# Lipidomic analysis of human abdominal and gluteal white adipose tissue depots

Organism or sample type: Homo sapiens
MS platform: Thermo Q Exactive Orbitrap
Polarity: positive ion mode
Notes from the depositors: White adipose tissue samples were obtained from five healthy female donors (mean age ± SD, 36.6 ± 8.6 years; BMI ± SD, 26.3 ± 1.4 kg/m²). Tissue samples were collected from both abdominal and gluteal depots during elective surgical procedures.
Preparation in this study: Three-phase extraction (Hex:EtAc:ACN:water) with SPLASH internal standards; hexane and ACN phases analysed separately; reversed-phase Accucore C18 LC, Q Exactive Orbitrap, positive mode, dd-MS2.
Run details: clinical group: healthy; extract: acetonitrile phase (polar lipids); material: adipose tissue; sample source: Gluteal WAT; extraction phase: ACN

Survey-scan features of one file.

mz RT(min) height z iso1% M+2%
1122.7888 14.28 1.0e5 - - -
270.2149 14.28 7.9e4 - - -
376.2705 14.28 6.6e4 - - -
682.8070 14.28 6.4e4 - - -
860.2730 14.32 4.3e5 1 65 60
355.0705 14.32 2.5e5 - - -
833.1599 14.32 2.3e5 - - -
579.5839 14.32 1.2e5 - - -
615.4865 14.32 6.9e4 - - -
682.3651 14.32 6.4e4 - - -
615.9589 14.32 6.0e4 - - -
571.9325 14.32 5.7e4 - - -
967.2284 14.37 3.5e5 1 84 50
966.2273 14.37 3.5e5 - - -
740.6407 14.37 1.4e5 - - -
774.6039 14.37 1.2e5 - - -
680.5831 14.37 1.1e5 - - -
365.2783 14.37 9.4e4 - - -
791.6379 14.37 8.7e4 - - -
557.4463 14.37 8.0e4 - - -
904.6604 14.37 7.5e4 - - -
432.3332 14.37 6.9e4 - - -
261.0930 14.37 6.7e4 - - -
561.1108 14.37 5.5e4 - - -
877.6398 14.41 4.7e5 1 52 -
945.6275 14.41 2.1e5 1 45 -
701.4112 14.41 2.0e5 1 55 -
681.4207 14.41 1.5e5 - - -
772.5448 14.41 1.5e5 - - -
894.6312 14.41 1.3e5 - - -
1013.6128 14.41 9.7e4 - - -
476.3303 14.41 7.3e4 - - -
291.1951 14.41 6.8e4 - - -
285.3351 14.41 5.2e4 - - -
620.5994 14.46 3.2e5 - - -
642.5829 14.46 2.3e5 - - -
516.3920 14.50 6.8e4 - - -
502.4114 14.50 5.6e4 - - -
315.2538 14.50 5.5e4 - - -
287.2225 14.50 5.0e4 - - -
